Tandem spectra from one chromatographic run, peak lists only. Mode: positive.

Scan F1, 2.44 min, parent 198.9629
101.9499/23.3
118.9710/27.4
120.9547/35.6
138.9499/84.2
139.9487/31.5
140.9588/42.5
152.9520/28.8
156.9653/22.6
157.9596/19.2
158.9718/20.5
166.9183/11.0
169.9274/28.1
174.9725/100.0
175.9683/23.3
176.9669/32.2
180.0096/21.9
182.8056/22.6
191.0475/23.3

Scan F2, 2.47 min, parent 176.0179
72.8942/15.2
88.9825/5.4
96.9524/46.4
103.1107/44.7
120.9460/31.2
122.9488/65.2
123.9565/40.2
137.9590/10.7
138.9517/44.7
140.9482/39.3
148.9440/34.8
150.9596/50.0
156.9642/100.0
157.9594/37.5
158.9681/32.2

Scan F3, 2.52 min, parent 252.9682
95.0842/32.8
105.0704/35.1
130.0096/18.3
149.0001/34.4
152.9496/21.4
155.9300/31.3
158.9267/12.2
167.9176/37.4
168.9689/29.0
174.9876/22.1
182.9376/22.1
185.9162/22.9
188.8997/33.6
191.1797/25.2
198.9322/90.8
199.9241/29.0
201.1219/13.7
207.9418/34.4
216.9390/38.9
216.9443/61.8
217.9467/30.5
218.8850/26.0
218.9469/27.5
234.9497/100.0
235.9470/34.4
236.9425/27.5

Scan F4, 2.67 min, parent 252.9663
79.0835/29.7
105.0356/25.4
112.9257/26.8
116.9298/31.2
122.0253/27.5
134.9415/30.4
134.9599/34.1
135.1195/33.3
138.9663/29.7
140.9144/34.1
146.9180/28.3
150.8717/35.5
158.9241/25.4
165.0030/31.2
165.9246/34.1
165.9426/34.8
178.9351/33.3
194.9573/31.2
196.9298/29.0
198.9297/100.0
200.9017/26.8
213.9164/26.1
216.9399/78.3
217.9407/35.5
224.9152/34.8
234.9440/37.7
237.2800/29.7
249.9409/38.4

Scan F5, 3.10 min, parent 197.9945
72.8926/31.3
82.9745/26.7
86.9479/36.6
106.9843/27.5
108.9926/17.6
116.9733/32.1
122.9459/25.2
129.9595/31.3
135.9606/41.2
138.9445/26.7
138.9642/74.8
140.9605/40.5
147.0772/36.6
150.9621/31.3
152.9568/21.4
156.9634/100.0
158.9659/32.8
174.8979/28.2
174.9720/80.9
192.9890/36.6
194.9071/6.9

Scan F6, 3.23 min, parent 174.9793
45.9451/43.6
97.9604/41.9
100.9575/23.4
114.9160/29.8
115.9703/39.5
116.9303/29.0
116.9928/46.0
119.9519/31.4
120.9480/31.4
120.9655/31.4
121.9394/24.2
122.9471/26.6
138.9496/53.2
139.9498/32.3
140.9250/35.5
150.9620/27.4
156.9620/100.0
157.0028/12.9
157.9618/27.4
158.9390/39.5
158.9741/33.9
163.0273/23.4
172.9606/38.7
174.9760/65.3

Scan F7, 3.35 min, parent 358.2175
98.0629/16.1
110.0237/15.1
112.0749/14.8
114.1048/45.7
116.0369/15.5
132.0257/23.7
144.0248/14.4
145.0376/16.1
148.1049/15.8
164.9186/17.9
172.0966/34.0
180.1272/18.6
185.0839/16.5
198.1018/15.1
200.0895/100.0
211.1454/15.5
213.0847/15.5
218.0994/26.1
222.9406/15.8
236.8755/14.8
244.2127/16.5
250.9236/14.8
270.1906/14.8
290.3457/23.0
299.1702/22.0
304.1982/16.5
330.2126/36.1
341.1827/15.8

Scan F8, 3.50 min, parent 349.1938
120.0893/63.8
136.0719/70.2
141.0691/97.9
149.1383/78.7
194.9042/61.7
196.8987/53.2
197.1222/78.7
233.0797/59.6
233.1922/66.0
234.1140/72.4
243.1187/63.8
259.7227/53.2
264.8381/21.3
281.9086/63.8
284.8637/85.1
291.8020/42.5
292.2101/38.3
293.2146/42.5
293.8284/36.2
304.9271/44.7
313.0049/87.2
321.3309/100.0

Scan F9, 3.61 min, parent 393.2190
125.9813/31.7
130.0867/54.9
140.1441/41.5
149.0229/100.0
172.9425/43.9
228.9327/51.2
237.9027/56.1
239.2461/40.2
253.0182/50.0
256.1462/47.6
262.8889/63.4
270.1640/48.8
271.1299/30.5
275.1462/36.6
279.1554/40.2
282.2834/34.2
307.3687/41.5
310.0895/28.0
310.1596/30.5
312.1361/61.0
313.2025/56.1
326.8708/29.3
327.1624/51.2
330.3525/53.7
336.8925/53.7
350.8652/42.7
361.1546/48.8
391.3268/42.7

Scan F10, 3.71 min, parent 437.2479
103.8802/100.0
120.0872/50.0
130.0663/40.3
133.1234/59.7
175.1376/48.4
183.1474/59.7
218.9231/54.8
225.8714/43.5
229.0442/61.3
241.1091/38.7
295.6877/21.0
296.0711/66.1
297.2126/40.3
309.0774/46.8
318.9312/58.0
328.1531/30.6
343.8507/45.1
344.2605/61.3
346.3649/58.0
370.8373/64.5
375.8444/51.6
377.8574/66.1
380.8733/58.0
396.8385/29.0
402.9839/46.8
416.1508/58.0
417.8822/74.1
419.0385/21.0

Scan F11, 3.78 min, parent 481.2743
51.0382/74.5
98.9993/35.3
116.0690/62.8
140.9606/60.8
157.0827/35.3
242.9019/52.9
246.9637/86.3
316.8800/98.0
320.8819/27.5
324.8337/45.1
330.8446/47.1
342.7775/56.9
359.8848/100.0
363.8869/58.8
367.1746/45.1
390.7994/100.0
391.6537/21.6
396.1331/62.8
420.8290/82.4
479.2597/62.8

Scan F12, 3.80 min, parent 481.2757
133.0661/74.2
134.0874/62.1
137.0513/86.2
185.0920/100.0
216.0468/70.7
225.0407/55.2
227.1115/82.8
247.0858/46.6
264.9746/55.2
266.8083/34.5
306.0478/62.1
312.1890/53.4
317.7382/46.6
332.8643/75.8
358.1503/55.2
368.1671/69.0
372.8448/72.4
375.2004/79.3
392.8325/48.3
400.8493/46.6
407.1822/44.8
408.3517/91.4
422.9019/60.3
424.8565/60.3
466.6992/56.9
477.3669/39.7
479.2473/56.9
479.3432/58.6

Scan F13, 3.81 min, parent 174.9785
77.9460/8.6
92.9037/22.7
100.9536/21.9
106.0642/33.6
109.9047/14.8
116.9390/36.7
118.9710/31.2
120.8891/31.2
120.9408/22.7
132.0006/24.2
134.9415/35.2
138.9506/100.0
140.9511/43.0
145.0663/26.6
148.9442/23.4
150.9500/28.9
156.9617/85.9
157.9746/49.2
158.9730/25.8
174.9745/30.5

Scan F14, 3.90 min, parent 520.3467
133.0845/100.0
146.0940/25.9
177.1133/57.8
178.1212/44.0
195.1239/39.6
234.9525/41.4
248.9820/28.4
263.1116/31.0
279.9873/31.9
311.1101/23.3
318.8493/28.4
320.8961/38.8
337.9050/18.1
339.2051/19.8
343.0539/31.0
348.1562/35.4
356.1076/37.9
374.9342/20.7
389.6866/9.5
390.7324/37.9
406.9731/39.6
414.7714/16.4
424.4665/47.4
429.8594/34.5
448.3174/23.3
474.8217/23.3
477.1796/23.3
500.2113/25.0

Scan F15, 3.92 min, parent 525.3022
142.0070/65.0
173.0603/55.0
178.1239/63.3
187.0222/65.0
207.1044/33.3
227.1744/58.3
229.1104/46.7
297.9920/55.0
354.9181/53.3
362.8474/55.0
369.2140/55.0
376.1801/35.0
380.8578/66.7
384.8378/33.3
395.3887/70.0
397.2193/68.3
402.0535/61.7
428.1569/38.3
428.3835/71.7
437.2278/28.3
467.4776/36.7
468.9505/35.0
478.1889/43.3
495.8010/55.0
505.2229/53.3
512.8568/58.3
517.0571/50.0
523.2851/100.0

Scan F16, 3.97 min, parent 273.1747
118.9753/38.9
129.9914/35.1
131.0009/23.7
134.9438/30.5
158.9040/25.2
170.0909/37.4
172.1243/33.6
181.0820/23.7
184.1320/26.7
185.1179/100.0
186.1251/19.1
194.9128/26.7
196.1122/27.5
198.1242/27.5
198.9318/26.7
200.1000/36.6
207.0529/21.4
207.0729/29.8
209.9296/32.1
210.9430/29.0
215.1233/32.1
216.9340/31.3
223.1338/24.4
234.8824/26.7
238.1607/24.4
240.1737/30.5
271.1758/29.0
273.1706/38.9

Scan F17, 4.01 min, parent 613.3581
136.0766/51.8
159.0670/83.9
185.1108/76.8
197.1335/98.2
217.1186/75.0
249.1107/73.2
261.1426/35.7
327.9978/80.4
413.2728/55.4
426.8151/64.3
426.9014/80.4
430.3008/48.2
432.1607/55.4
440.8347/78.6
453.8293/44.7
455.1744/60.7
455.9135/80.4
458.8420/69.6
462.0537/94.7
467.8431/66.1
478.0058/100.0
479.8570/50.0
532.2832/44.7
545.0695/55.4
550.7672/53.6
554.2760/48.2
576.1979/50.0
609.1973/48.2

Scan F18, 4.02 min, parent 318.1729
121.1079/21.8
146.1060/19.7
149.0922/18.7
156.9579/5.7
178.1212/21.8
180.9453/19.7
182.2085/24.4
188.9869/28.0
189.0499/18.7
196.8821/15.5
202.0995/19.2
205.0984/19.2
205.1341/100.0
206.1173/20.2
215.9207/24.4
223.8775/22.3
224.9031/17.1
226.9104/27.5
230.8821/13.0
236.1131/8.8
257.2143/16.1
269.9544/8.8
275.1295/19.2
282.9289/21.2
294.1255/14.0
316.2377/23.8

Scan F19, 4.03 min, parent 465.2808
203.8774/64.5
209.1227/62.9
213.1658/59.7
221.1076/58.1
225.1121/62.9
244.1721/48.4
276.0513/64.5
277.9162/58.1
281.1941/61.3
282.0826/59.7
282.1427/58.1
318.1530/59.7
320.2439/56.4
323.8585/79.0
334.8641/56.4
337.2658/100.0
337.7878/41.9
338.2650/51.6
358.8885/38.7
370.4156/59.7
380.3101/53.2
384.8297/43.6
385.8534/83.9
386.8862/56.4
413.2809/62.9
423.2207/59.7
439.1398/43.6
463.2738/40.3

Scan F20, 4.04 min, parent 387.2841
74.9373/10.3
113.0609/11.7
121.0618/12.5
151.0672/10.8
154.1183/10.5
159.0569/10.3
178.1179/32.2
196.1343/10.8
204.1162/10.0
205.1309/100.0
206.1331/23.4
206.1601/10.3
208.1137/10.0
224.8702/11.4
227.1202/10.0
230.9244/12.8
233.9618/14.0
262.9984/11.1
273.1620/10.0
278.0788/14.0
282.8987/10.0
286.1115/18.2
310.8607/16.2
315.8955/12.0
319.1335/10.8
322.9207/13.7
344.2749/16.5
350.8537/10.0

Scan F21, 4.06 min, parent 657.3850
164.9287/80.4
187.1120/60.7
370.8525/16.1
384.2757/50.0
396.1884/44.6
400.9566/75.0
440.9060/62.5
441.1735/21.4
442.1941/25.0
450.7311/57.1
463.7625/53.6
464.1740/41.1
477.6623/73.2
482.3105/100.0
487.3064/58.9
489.2503/91.1
577.3310/53.6
580.6834/30.4
581.2159/32.1
586.7326/19.7
633.2210/35.7

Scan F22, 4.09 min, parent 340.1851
102.0686/60.6
103.9025/59.0
112.9510/81.9
144.0756/65.5
204.9362/68.9
207.0214/54.1
216.0409/77.0
227.1745/68.9
228.9027/55.7
234.9007/65.5
246.2105/100.0
261.9250/63.9
264.1588/55.7
275.8830/78.7
277.8800/70.5
278.0028/60.6
279.7810/85.2
283.8976/65.5
291.8262/73.8
291.9010/80.3
298.2980/78.7
306.1104/80.3
310.0125/60.6
311.1945/62.3
323.8946/67.2
327.1552/57.4
338.1833/65.5
338.6740/70.5

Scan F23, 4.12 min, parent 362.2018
102.0666/44.8
131.0693/48.6
145.1095/39.1
156.1377/48.6
163.0759/34.3
164.9238/43.8
166.0914/50.5
179.1056/34.3
181.0901/56.2
183.1491/75.3
205.1307/37.2
213.9892/50.5
244.8788/42.9
251.9399/43.8
264.9228/39.1
285.1129/34.3
294.9183/38.1
300.9750/44.8
302.8875/37.2
310.0931/35.2
311.8972/48.6
314.9275/53.3
316.9510/42.9
318.8993/48.6
332.1095/40.0
340.8973/35.2
359.1680/42.9
359.6871/100.0

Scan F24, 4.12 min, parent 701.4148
159.0773/11.8
196.0677/27.5
205.1186/52.9
292.1630/35.3
343.2090/66.6
344.8887/76.5
347.1768/100.0
359.1680/37.3
368.9962/52.9
385.2285/100.0
389.1449/49.0
484.8889/15.7
561.4456/88.3
638.9339/72.5
657.2706/51.0
671.0425/31.4
699.3516/52.9

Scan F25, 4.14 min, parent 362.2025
133.0913/31.3
141.0338/26.7
156.1388/92.3
156.1637/28.7
179.1082/25.1
183.1485/100.0
205.1214/39.0
205.1442/22.0
212.1270/20.0
227.1055/29.2
229.1918/17.4
261.9153/19.5
264.8676/24.1
275.1297/19.5
278.8895/23.1
288.1353/19.5
291.9112/18.5
296.8662/20.0
298.2258/21.5
314.9164/23.6
320.8927/27.7
321.0246/17.9
329.0370/20.0
329.8463/19.0
339.2199/19.5
355.2257/19.5
359.1792/22.6
359.6886/21.5

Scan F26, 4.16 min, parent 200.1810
75.8914/34.8
96.9955/38.3
101.0335/20.9
101.9512/87.0
109.9609/27.0
116.9734/39.1
118.9361/55.7
120.9524/27.0
121.9548/47.8
122.9476/39.1
125.9924/35.6
134.9413/24.4
138.9536/100.0
139.9532/37.4
140.9596/59.1
148.0636/31.3
149.8100/35.6
150.9596/31.3
152.9543/26.1
156.9698/32.2
157.9651/87.0
158.9591/39.1
168.0824/20.0
178.1610/15.6
184.1372/28.7
192.9882/31.3
194.1021/27.8
194.9015/35.6

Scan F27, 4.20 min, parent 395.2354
125.0870/35.4
133.0903/100.0
151.0281/34.5
173.0759/30.2
177.1133/41.4
183.1501/35.4
188.0960/44.0
205.1306/35.4
230.9335/29.3
268.0123/37.1
270.1769/39.6
273.1457/28.4
274.8490/37.1
299.0992/51.7
301.8627/44.8
304.0105/30.2
306.9360/33.6
315.8744/49.1
328.8636/54.3
336.8265/28.4
350.8389/26.7
355.0192/35.4
373.2480/41.4
377.8958/27.6
380.1665/28.4
391.2006/30.2
392.6822/31.9
393.2163/64.6

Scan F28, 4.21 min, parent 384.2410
101.9458/31.0
102.0684/31.0
111.0699/41.4
124.0784/46.6
133.0843/54.3
135.0870/29.3
144.0778/48.3
145.0039/28.4
176.1028/31.0
178.0309/26.7
178.1225/36.2
183.1467/38.8
205.1315/100.0
211.0296/57.8
214.9100/31.0
253.1479/42.2
262.1148/35.4
266.9446/31.9
285.9904/31.0
307.9166/47.4
321.1992/31.9
328.9899/54.3
343.0390/33.6
345.9463/30.2
346.9020/44.8
350.3794/36.2
364.8707/31.0
370.2509/41.4

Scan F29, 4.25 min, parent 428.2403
107.0873/67.2
130.0617/78.7
133.0935/75.4
157.1301/70.5
166.0861/65.6
241.0658/75.4
273.1589/70.5
293.8355/68.8
300.8711/72.2
311.0504/80.3
319.1479/70.5
340.1404/65.6
342.9211/83.6
345.9093/62.3
350.8911/78.7
352.3654/62.3
366.8694/70.5
375.0305/75.4
377.0027/72.2
378.8599/62.3
379.1234/67.2
394.8307/91.8
398.8551/65.6
399.8295/65.6
408.0297/73.8
425.2300/68.8
425.7301/100.0
426.2192/70.5

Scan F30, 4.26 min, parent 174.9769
92.9017/16.7
116.9313/21.7
121.9768/28.9
131.9753/24.4
136.9697/22.8
138.8418/18.3
138.8887/18.3
138.9488/100.0
139.9509/18.3
146.9710/23.9
156.9628/18.3
157.9620/27.2
158.9591/21.7
170.9563/21.1

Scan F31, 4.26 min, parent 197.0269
73.0915/32.9
97.9998/8.1
110.9735/22.4
112.0390/10.6
116.9347/20.5
120.9481/25.5
121.0969/26.1
122.9503/28.0
137.0582/27.3
138.9519/93.8
139.1539/13.7
139.9533/29.2
140.9581/24.2
142.9144/19.9
156.9644/92.5
157.9570/20.5
158.9717/24.2
168.9610/21.7
174.9731/100.0
174.9931/34.2
176.9808/19.3
194.9043/20.5

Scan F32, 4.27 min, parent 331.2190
111.0887/88.4
122.0976/88.4
125.0023/75.0
140.1416/80.7
150.0877/67.3
154.9223/46.1
159.1121/76.9
173.0024/69.2
181.0388/90.4
181.0630/55.7
183.0960/82.7
195.0764/73.0
198.9287/51.9
206.1514/76.9
208.9671/86.5
212.9216/65.4
214.8952/50.0
217.1184/67.3
225.0432/73.0
236.0670/76.9
250.9704/78.8
256.0662/53.8
265.8950/100.0
266.9768/55.7
267.0744/76.9
274.1068/78.8
316.1961/67.3
329.1972/44.2

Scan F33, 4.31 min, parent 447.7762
94.0253/64.2
103.0499/82.1
131.0735/50.7
133.0937/77.6
144.0800/100.0
153.0525/50.7
166.0895/61.2
221.1452/68.7
229.0949/64.2
270.0031/55.2
280.9034/58.2
319.2291/70.1
320.2541/67.2
344.6845/59.7
355.9943/49.3
372.3712/83.6
379.3010/97.0
379.4018/65.7
386.9639/58.2
395.8233/50.7
399.4468/65.7
401.8730/82.1
414.0089/52.2
418.3290/56.7
419.0172/50.7
432.0070/59.7
442.8464/55.2
445.3630/52.2

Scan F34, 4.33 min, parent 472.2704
130.9893/64.1
133.0806/92.4
186.8260/79.2
188.0932/64.1
200.0588/81.1
204.0876/69.8
253.1794/67.9
297.1265/66.0
309.8157/62.3
318.8490/64.1
330.1603/60.4
341.9522/75.5
343.1973/86.8
351.1705/75.5
361.1806/92.4
368.8694/75.5
378.1626/60.4
395.2220/88.7
411.4134/66.0
411.9465/79.2
412.8802/79.2
419.0991/71.7
432.9469/92.4
441.3361/71.7
443.1610/77.3
454.3634/83.0
469.2473/75.5
470.2461/100.0

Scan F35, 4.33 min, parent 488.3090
141.0526/71.0
199.1786/44.9
215.1434/50.7
268.9121/65.2
309.2100/68.1
332.8637/100.0
336.6655/46.4
336.9870/69.6
342.8139/59.4
351.8832/69.6
351.9318/58.0
356.8664/68.1
359.8844/59.4
363.1540/44.9
370.8828/65.2
374.1942/68.1
374.8221/44.9
390.8854/46.4
413.8311/53.6
420.9469/55.1
429.0134/46.4
430.3749/62.3
440.8011/55.1
445.0023/63.7
446.8726/75.3
452.8332/50.7
467.5415/68.1
470.2912/58.0

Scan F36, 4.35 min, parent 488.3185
115.0975/65.5
133.0843/78.7
177.1106/62.3
181.9990/65.5
215.1348/59.0
228.1623/60.7
241.9101/68.8
298.0297/73.8
305.1568/52.5
310.1629/50.8
318.3448/77.0
350.1645/73.8
368.8811/55.7
375.2232/52.5
390.8661/57.4
390.9605/100.0
393.0885/62.3
397.3857/63.9
402.8478/50.8
413.2703/100.0
413.8476/68.8
420.4982/68.8
426.8069/60.7
428.8503/59.0
445.2209/60.7
445.9772/68.8
460.7541/75.4
470.3132/65.5

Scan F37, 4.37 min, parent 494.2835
144.0794/72.2
166.0858/83.5
177.1130/59.5
209.1340/78.5
217.1037/51.9
230.1143/44.3
298.1221/40.5
311.2079/43.0
329.0978/41.8
378.1430/45.6
379.2353/40.5
384.8410/46.8
386.4240/69.6
397.0836/49.4
418.3292/44.3
418.9767/62.0
420.3262/81.0
422.9295/65.8
424.6668/44.3
434.8372/68.3
435.4060/40.5
447.0954/51.9
451.8763/51.9
461.2321/57.0
471.1892/40.5
484.2613/41.8
491.2723/100.0
491.7621/65.8

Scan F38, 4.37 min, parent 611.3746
196.1425/50.9
198.2303/32.7
212.8751/81.8
383.2613/27.3
385.1144/56.4
393.1788/69.1
393.2143/81.8
398.9102/40.0
404.8632/67.3
420.9916/60.0
427.8185/52.7
430.8620/61.8
449.8266/100.0
476.7876/50.9
484.8089/25.5
491.8239/83.7
492.4553/52.7
494.7769/81.8
496.7400/41.8
502.8403/58.2
507.2192/65.5
512.9234/36.4
530.1954/41.8
572.7769/58.2
606.1989/56.4
609.3539/80.0

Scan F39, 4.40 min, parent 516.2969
144.0705/68.4
166.0884/73.7
201.1835/57.9
210.1167/85.9
221.1340/61.4
224.0947/79.0
251.1785/68.4
284.1888/64.9
311.8719/57.9
328.8956/77.2
344.8731/64.9
384.8644/100.0
388.8613/70.2
397.2423/77.2
398.3459/64.9
401.6737/68.4
409.3086/57.9
412.8031/84.2
418.8382/63.2
420.8324/75.5
423.1997/64.9
429.7596/52.6
430.7918/84.2
431.8789/93.0
440.8384/52.6
470.1831/56.2
498.2716/77.2
513.2795/96.5

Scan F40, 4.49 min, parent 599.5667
140.1433/79.3
144.0779/82.8
200.0028/77.6
372.0610/55.2
374.3256/53.4
384.2836/51.7
400.8213/70.7
406.8407/51.7
406.9049/60.4
421.1966/100.0
424.0198/84.5
434.9127/50.0
459.2987/51.7
460.4212/50.0
461.4040/56.9
462.0369/58.6
467.1045/53.4
486.4063/75.9
487.4277/60.4
487.4559/74.1
492.7213/58.6
504.2481/50.0
517.8856/56.9
528.7949/69.0
535.3140/62.1
570.7695/51.7
575.2575/67.2
592.9055/58.6

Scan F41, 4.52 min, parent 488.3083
159.9846/71.7
200.9016/50.0
201.0737/48.7
247.9404/50.0
254.8736/100.0
273.9358/75.7
314.8566/58.1
320.8997/52.7
325.8963/48.7
337.0165/68.9
347.3286/62.2
354.9555/50.0
355.3981/55.4
357.2202/56.8
357.7772/50.0
358.8321/54.1
360.8293/64.9
364.0690/58.1
367.9491/64.9
376.2534/55.4
378.9723/55.4
383.3204/52.7
392.8335/62.2
410.8422/66.2
413.2599/54.1
424.8684/63.5
449.9286/59.5
470.2826/90.6

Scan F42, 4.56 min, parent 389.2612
107.0790/84.5
134.9459/62.0
149.0225/50.0
167.1007/79.3
181.0818/77.6
183.0315/100.0
199.1338/84.5
212.1354/72.4
213.8841/65.5
250.9202/56.9
255.1658/56.9
261.0139/62.0
268.9971/62.0
269.9287/86.2
273.0338/60.3
294.8495/46.6
309.0701/62.0
318.9024/37.9
320.8852/63.8
329.8893/56.9
331.1992/41.4
333.1762/53.5
336.8738/50.0
346.8908/53.5
347.9147/56.9
350.3506/44.8
371.2357/41.4
387.2855/48.3

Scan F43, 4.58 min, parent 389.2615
98.9755/39.1
113.0588/41.3
134.9482/43.5
149.0223/100.0
150.0902/33.7
167.0672/42.4
167.1135/44.5
220.0049/30.4
242.9636/40.2
257.9073/33.7
269.8660/44.5
280.0736/33.7
282.9153/51.1
291.8632/45.6
296.9241/33.7
297.1093/39.1
300.8904/45.6
314.8704/45.6
319.8698/55.5
329.1882/34.8
331.0941/43.5
331.1520/42.4
346.9203/55.5
350.8759/34.8
356.8777/40.2
359.1749/39.1
368.4223/54.4
374.8953/37.0

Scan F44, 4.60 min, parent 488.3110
162.0477/38.6
164.0962/35.2
213.1684/31.7
222.1413/29.0
276.0641/29.0
284.8668/34.5
322.0588/35.2
339.8535/41.4
350.6705/31.0
351.8866/34.5
352.9739/34.5
378.2705/35.2
378.9872/44.1
383.8809/31.7
388.8886/31.7
393.8340/36.6
410.0012/40.0
419.2168/29.7
428.8456/52.4
443.9764/42.8
444.9751/100.0
445.9847/42.1
446.9628/39.3
447.9793/30.4
448.9867/35.2
457.2226/34.5
462.9928/29.7
486.2522/33.1

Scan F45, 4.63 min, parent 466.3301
103.0357/27.5
135.1168/21.2
145.1099/21.6
158.0784/34.2
161.1368/38.7
163.1465/22.1
213.1599/21.2
219.1729/25.2
227.1456/29.3
232.7635/26.6
242.1697/32.4
251.1783/40.6
253.1695/21.2
279.2079/21.6
311.1761/24.3
313.2157/27.9
319.2437/31.5
330.2213/23.4
331.3290/22.1
337.2520/100.0
337.3081/27.5
360.4013/22.5
370.2616/23.9
388.8217/27.9
392.8351/36.0
412.2820/76.1
413.2867/60.4
464.7477/23.0

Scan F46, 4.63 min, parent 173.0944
90.9836/36.7
92.9226/23.1
104.9048/17.1
113.9428/47.0
115.9743/39.3
116.9258/49.6
120.9543/33.3
121.9172/29.1
129.0691/38.5
132.9004/37.6
138.8602/25.6
138.9507/100.0
138.9775/45.3
148.9583/29.1
156.9626/29.9
158.1418/14.5
159.0692/32.5

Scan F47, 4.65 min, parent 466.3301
117.0703/26.6
123.1247/25.0
131.0828/23.9
158.0789/34.6
198.1324/27.1
199.1450/46.3
209.1333/42.0
211.1463/39.4
212.1253/25.5
213.1652/42.0
215.1814/27.1
227.1427/38.3
227.1851/36.7
229.1524/45.2
237.1571/26.6
241.1615/30.9
243.9202/24.5
304.1909/25.0
320.2367/39.9
320.8746/29.2
334.1142/24.5
337.2491/79.8
338.2565/62.7
339.8651/26.6
355.3154/27.1
370.8715/26.1
394.8424/31.4
412.2829/100.0

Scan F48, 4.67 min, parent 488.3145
133.0888/70.8
140.1204/67.7
226.8773/63.1
235.1262/70.8
303.1122/58.5
307.1940/67.7
313.0472/63.1
314.8493/61.5
343.8466/75.4
371.8848/55.4
378.0737/63.1
378.7706/100.0
378.9837/67.7
383.9438/70.8
409.0231/55.4
410.8408/58.5
412.8439/63.1
413.2789/89.2
423.3393/66.1
427.8106/53.8
428.5025/80.0
428.8610/53.8
439.5234/78.4
445.2754/72.3
446.8780/70.8
470.2873/52.3
471.2751/52.3
471.2989/60.0

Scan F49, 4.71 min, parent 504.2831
120.0804/71.9
123.0892/61.4
144.0776/100.0
179.0811/68.4
253.8731/96.5
259.0590/79.0
262.1144/47.4
289.9991/66.7
291.2240/61.4
316.9572/98.3
320.8563/49.1
328.8919/56.1
361.8425/84.2
378.8127/68.4
380.0223/63.1
380.9657/75.4
401.0874/68.4
402.2481/49.1
403.2188/89.4
410.8198/64.9
417.7918/100.0
428.2301/84.2
428.8397/66.7
437.8637/56.1
476.0619/52.7
479.4508/56.1
484.2304/49.1
500.7535/52.7

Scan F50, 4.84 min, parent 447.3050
164.9182/56.4
182.0874/57.7
201.0480/58.9
210.1281/51.3
213.1615/60.3
227.1050/62.8
227.1349/50.0
234.1504/47.4
253.1633/58.9
264.1808/47.4
264.9383/56.4
295.2355/51.3
295.9404/52.6
299.0161/53.8
319.2362/100.0
320.9811/57.7
332.2247/48.7
337.0854/69.2
341.8746/60.3
353.8159/56.4
362.8731/56.4
367.8339/55.1
375.3460/66.7
379.9642/71.8
387.1598/52.6
396.8456/56.4
397.6826/57.7
445.1867/57.7

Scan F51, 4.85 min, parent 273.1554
117.0787/65.6
117.1067/44.8
133.0175/43.8
140.1509/45.8
156.9901/44.8
159.1090/45.8
160.1254/47.9
168.0203/40.6
168.8676/45.8
172.0742/52.1
172.9212/43.8
185.1186/44.8
193.0965/56.2
201.1157/45.8
213.1132/47.9
213.1336/41.7
222.1325/44.8
232.9428/45.8
234.9459/100.0
242.0677/46.9
244.1468/62.5
250.9262/44.8
251.9361/55.2
253.1412/63.5
254.1872/41.7
257.7632/52.1
262.1467/66.7
271.1818/47.9

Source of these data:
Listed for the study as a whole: Acropora, Porites
Acquired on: maXis
Run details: material: coral or algae tissue disc; transect sample: E; method: maXis qTOF positive mode; setting: Vostok island; extract: 70% methanol
Study: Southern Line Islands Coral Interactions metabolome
